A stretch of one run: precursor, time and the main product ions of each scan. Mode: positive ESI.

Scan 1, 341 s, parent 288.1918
Major [15-100%]: 175.062; 186.056; 188.070; 286.182
Minor [0-15%]: 146.061; 159.069; 162.056; 174.055; 176.063; 184.074; 185.078; 189.071; 200.068; 201.075; 202.087

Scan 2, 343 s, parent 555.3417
Major [15-100%]: 169.047; 211.133; 239.160; 357.189; 358.189; 385.221; 409.291
Minor [0-15%]: 185.009; 187.060; 212.138; 221.030; 227.105; 240.170; 263.044; 268.167; 270.182; 313.097; 386.224; 410.299; 425.260; 437.219; 443.268

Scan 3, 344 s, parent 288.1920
Major [15-100%]: 175.060; 186.056; 286.180; 288.196
Minor [0-15%]: 97.054; 133.049; 146.061; 147.067; 172.082; 174.057; 176.068; 187.060; 188.070; 189.071; 200.071; 201.087; 202.086; 215.093; 233.092; 255.115

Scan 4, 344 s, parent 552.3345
Major [15-100%]: 129.050; 158.997; 169.044; 187.055; 191.022; 201.007; 203.023; 211.132; 237.117; 239.165; 245.035; 263.040; 263.122; 304.676; 331.134; 357.184; 385.221; 409.291; 411.201; 550.629
Minor [0-15%]: 229.140; 287.112

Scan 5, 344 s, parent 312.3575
Major [15-100%]: 132.043; 146.065; 147.064; 159.064; 172.078; 174.058; 174.979; 175.062; 186.058; 188.070; 200.068; 201.116; 285.139
Minor [0-15%]: 168.075; 184.091; 189.041; 198.054; 241.111; 310.781

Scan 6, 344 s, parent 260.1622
Major [15-100%]: 146.062; 175.062; 176.071; 186.057; 244.176; 245.176
Minor [0-15%]: 120.039; 147.068; 148.074; 158.049; 159.068; 160.075; 169.176; 172.082; 187.088; 188.068; 245.096; 252.080; 258.148

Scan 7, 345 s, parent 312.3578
Major [15-100%]: 312.362
Minor [0-15%]: 70.061; 72.082; 109.098; 132.043; 146.057; 147.065; 159.068; 160.077; 174.052; 175.060; 185.052; 186.056; 187.060; 188.071; 189.068; 197.059; 199.081; 202.091; 213.078; 230.123; 263.118

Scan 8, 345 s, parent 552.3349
Major [15-100%]: 85.031; 169.043; 181.159; 182.159; 199.171; 211.132; 239.167; 244.129; 263.046; 309.147; 357.195; 385.218; 409.179; 409.294; 550.627
Minor [0-15%]: 161.975; 237.110; 330.165; 359.271; 396.241; 411.215; 537.346

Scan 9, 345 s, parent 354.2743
Major [15-100%]: 172.074; 354.278
Minor [0-15%]: 130.995; 144.076; 153.001; 159.065; 160.071; 172.952; 175.088; 184.073; 186.088; 187.093; 203.018; 212.118; 214.128; 228.153; 243.159; 254.098; 285.182; 321.090; 352.268; 352.708

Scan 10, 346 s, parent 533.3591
Major [15-100%]: 153.126; 163.149; 171.138; 181.158; 199.169
Minor [0-15%]: 97.099; 101.057; 107.085; 109.098; 125.091; 135.116; 154.130; 182.165; 200.176; 201.179; 531.378

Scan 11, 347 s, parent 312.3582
Major [15-100%]: 312.362
Minor [0-15%]: 146.060; 149.146; 159.059; 175.064; 186.055; 188.069; 189.075; 191.127; 198.103; 205.094; 210.090; 211.098; 212.100; 216.097; 226.090; 246.105; 258.168; 271.098; 296.336; 297.332; 302.199

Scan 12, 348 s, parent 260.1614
Major [15-100%]: 175.063; 176.066; 186.053; 260.165
Minor [0-15%]: 94.063; 119.070; 122.997; 125.070; 144.038; 146.061; 147.068; 158.062; 160.082; 162.048; 174.061; 177.067; 188.074; 197.131; 231.159; 244.183; 245.170; 258.148

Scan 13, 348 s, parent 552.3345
Major [15-100%]: 163.147; 169.045; 171.138; 203.027; 211.123; 245.109; 255.128; 273.138; 283.269; 286.187; 291.144; 313.133; 341.326; 354.330; 357.188; 385.215; 409.172; 409.296; 443.259; 550.632
Minor [0-15%]: 239.166; 288.193

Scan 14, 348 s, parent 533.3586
Major [15-100%]: 153.127; 163.148; 171.138; 181.158; 199.169
Minor [0-15%]: 81.068; 83.086; 95.083; 97.093; 107.085; 109.097; 111.081; 135.116; 164.152; 182.163; 200.173

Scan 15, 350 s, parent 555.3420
Major [15-100%]: 211.131; 239.155; 357.183; 358.196; 385.218; 409.293; 410.291
Minor [0-15%]: 85.031; 158.998; 169.044; 187.059; 203.027; 203.100; 240.168; 245.109; 273.138; 281.130; 340.317; 386.226; 409.171; 411.300; 420.205

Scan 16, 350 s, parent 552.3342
Major [15-100%]: 163.148; 199.168; 211.133; 239.162; 245.033; 357.191; 385.221; 409.291; 443.268; 550.621
Minor [0-15%]: 153.123; 201.007; 221.029; 255.126; 273.141; 287.123; 305.124; 313.172; 317.131; 401.243; 409.174; 437.205

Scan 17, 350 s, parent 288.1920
Major [15-100%]: 146.056; 175.064; 186.055; 188.070; 189.078; 286.182
Minor [0-15%]: 111.071; 147.067; 158.057; 159.068; 161.044; 163.056; 172.074; 174.052; 176.066; 178.078; 187.054; 194.082; 201.072; 202.084

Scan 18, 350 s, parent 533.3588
Major [15-100%]: 135.116; 153.127; 154.132; 163.147; 171.137; 181.157; 199.169
Minor [0-15%]: 83.082; 97.067; 107.085; 121.101; 164.152; 182.162

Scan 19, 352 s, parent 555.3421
Major [15-100%]: 211.130; 239.157; 270.185; 340.320; 357.183; 385.220; 409.294; 410.289
Minor [0-15%]: 160.074; 169.046; 184.073; 185.078; 187.062; 263.107; 271.116; 304.130; 317.134; 342.119; 386.218; 409.172; 439.311; 537.335

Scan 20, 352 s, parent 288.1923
Major [15-100%]: 175.062; 186.056; 286.180; 288.195
Minor [0-15%]: 146.061; 147.065; 148.066; 158.068; 159.065; 160.066; 162.056; 174.057; 176.061; 184.073; 187.057; 188.070; 189.074; 198.096; 201.077; 202.086; 211.089; 232.858

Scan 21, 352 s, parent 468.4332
Major [15-100%]: 311.295; 312.303; 328.323; 368.350; 369.359; 370.362; 468.438
Minor [0-15%]: 85.066; 102.089; 119.084; 121.025; 123.121; 132.094; 210.127; 229.080; 243.104; 253.255; 327.402; 329.331; 337.197; 412.375; 466.286

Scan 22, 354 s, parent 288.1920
Major [15-100%]: 175.063; 186.057; 188.069; 286.180
Minor [0-15%]: 146.059; 147.067; 158.056; 159.067; 174.056; 176.066; 177.064; 187.057; 189.072; 198.092; 199.077; 200.070; 201.074

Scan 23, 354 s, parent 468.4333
Major [15-100%]: 311.293; 328.321; 368.353
Minor [0-15%]: 95.086; 102.090; 104.091; 191.074; 242.845; 312.300; 329.318; 369.357; 370.350

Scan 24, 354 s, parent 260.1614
Major [15-100%]: 175.064; 260.165
Minor [0-15%]: 118.067; 144.037; 146.056; 147.073; 159.076; 161.043; 162.048; 171.063; 176.064; 186.067; 188.073; 189.076; 198.080; 199.095; 201.079; 225.094; 228.010; 244.218; 252.951; 258.144

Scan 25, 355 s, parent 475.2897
Major [15-100%]: 251.047; 307.106; 308.115; 363.174; 364.167
Minor [0-15%]: 169.151; 181.042; 220.092; 239.075; 252.049; 261.136; 269.065; 270.195; 309.122; 320.165; 329.232; 358.076; 361.182; 365.179; 373.102; 383.254; 472.486

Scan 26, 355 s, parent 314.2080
Major [15-100%]: 146.064; 175.063; 188.071; 312.361; 314.211
Minor [0-15%]: 147.071; 174.060; 176.068; 186.055; 189.079; 245.115; 255.125; 267.186; 271.055; 282.175; 296.201; 296.343; 312.199

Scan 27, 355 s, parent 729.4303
Major [15-100%]: 239.161; 315.107; 333.107; 437.322; 532.268; 583.390; 729.440
Minor [0-15%]: 129.050; 144.076; 182.150; 307.109; 316.106; 334.130; 349.075; 363.166; 395.276; 419.233; 420.244; 438.325; 531.275; 565.244; 584.378

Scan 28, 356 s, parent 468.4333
Major [15-100%]: 311.294; 328.322; 368.354
Minor [0-15%]: 95.083; 97.091; 102.093; 103.092; 123.120; 211.107; 289.785; 295.203; 312.296; 314.137; 330.118; 331.206; 355.343; 369.352; 412.385; 422.075

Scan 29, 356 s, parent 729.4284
Major [15-100%]: 239.164; 315.105; 333.118; 437.326; 438.328; 503.245; 531.262
Minor [0-15%]: 83.044; 111.044; 169.048; 189.001; 215.080; 249.174; 328.707; 363.172; 364.181; 395.257; 415.969; 497.029; 555.196; 583.385; 584.383

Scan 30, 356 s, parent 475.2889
Major [15-100%]: 251.046; 307.109; 308.118; 363.174
Minor [0-15%]: 231.101; 234.114; 252.052; 265.003; 269.076; 309.116; 325.134; 364.168; 386.794

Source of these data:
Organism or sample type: Pseudomonas aeruginosa
Acquired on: microTOF LC
Study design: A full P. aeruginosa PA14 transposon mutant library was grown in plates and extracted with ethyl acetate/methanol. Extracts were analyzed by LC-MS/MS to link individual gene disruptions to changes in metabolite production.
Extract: ethyl acetate/methanol
Strain: PA14
Genotype: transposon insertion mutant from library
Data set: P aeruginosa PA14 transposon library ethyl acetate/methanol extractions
